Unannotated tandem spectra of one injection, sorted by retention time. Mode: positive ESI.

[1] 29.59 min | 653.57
ms2 <- data.frame(mz = c(287.177, 383.293, 465.231, 525.299, 609.406, 612.261, 625.146, 626.225, 635.211, 636.121),
  intensity = c(17, 23, 22, 17, 30, 17, 14, 13, 100, 21))

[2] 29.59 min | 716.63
ms2 <- data.frame(mz = c(368.229, 419.063, 580.180, 612.602, 680.018, 681.197, 688.242, 698.051, 698.608, 699.277),
  intensity = c(36, 63, 35, 32, 60, 71, 100, 80, 42, 43))

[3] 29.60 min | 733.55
ms2 <- data.frame(mz = c(401.152, 444.270, 453.284, 505.017, 525.412, 607.447, 653.379, 675.054, 689.262, 715.165),
  intensity = c(22, 22, 20, 53, 19, 22, 27, 32, 25, 100))

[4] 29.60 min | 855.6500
ms2 <- data.frame(mz = c(386.318, 450.841, 453.176, 490.168, 511.234, 533.160, 765.432, 791.228, 809.192, 837.367),
  intensity = c(31, 27, 38, 26, 22, 24, 27, 35, 26, 100))

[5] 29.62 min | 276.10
ms2 <- data.frame(mz = c(202.063, 216.155, 230.036, 231.246, 232.226, 234.121, 248.256, 257.142, 258.112, 259.078),
  intensity = c(24, 20, 26, 20, 20, 20, 30, 26, 100, 43))

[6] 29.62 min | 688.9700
ms2 <- data.frame(mz = c(434.245, 465.438, 535.392, 557.519, 578.188, 609.523, 632.405, 645.217, 670.147, 670.960),
  intensity = c(40, 50, 46, 44, 45, 37, 37, 100, 32, 97))

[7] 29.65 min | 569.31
ms2 <- data.frame(mz = c(441.250, 507.464, 509.193, 524.312, 525.204, 526.370, 550.229, 551.145, 552.197, 569.308),
  intensity = c(3, 5, 3, 5, 10, 5, 6, 12, 13, 100))

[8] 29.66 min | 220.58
ms2 <- data.frame(mz = c(160.943, 175.168, 176.137, 177.091, 178.000, 179.022, 191.962, 202.092, 203.042, 203.998),
  intensity = c(22, 21, 22, 25, 26, 32, 33, 100, 93, 54))

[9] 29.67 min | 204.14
ms2 <- data.frame(mz = c(125.890, 147.941, 161.148, 162.115, 163.062, 168.026, 176.138, 186.112, 187.123, 189.178),
  intensity = c(45, 37, 39, 39, 38, 26, 68, 100, 33, 22))

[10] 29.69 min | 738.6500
ms2 <- data.frame(mz = c(415.312, 422.475, 559.519, 574.174, 576.398, 583.567, 692.424, 703.223, 710.109, 720.265),
  intensity = c(27, 29, 38, 31, 29, 31, 45, 30, 30, 100))

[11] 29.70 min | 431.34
ms2 <- data.frame(mz = c(362.904, 370.300, 371.180, 372.213, 385.072, 387.185, 389.155, 403.175, 413.223, 414.097),
  intensity = c(8, 5, 6, 6, 8, 11, 6, 6, 100, 17))

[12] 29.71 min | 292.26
ms2 <- data.frame(mz = c(219.114, 232.084, 233.170, 234.058, 246.064, 249.019, 250.143, 265.224, 274.133, 275.076),
  intensity = c(100, 6, 5, 5, 9, 8, 11, 7, 36, 15))

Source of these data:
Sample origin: Spheciospongia vesparium
Acquired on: 7T LTQ FT Ultra, Thermo Fisher Scientific
Material: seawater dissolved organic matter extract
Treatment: exhalent seawater
Setting: near-shore hard bottom reef
Method: reverse phase LC, positive ESI, FT-ICR
Study: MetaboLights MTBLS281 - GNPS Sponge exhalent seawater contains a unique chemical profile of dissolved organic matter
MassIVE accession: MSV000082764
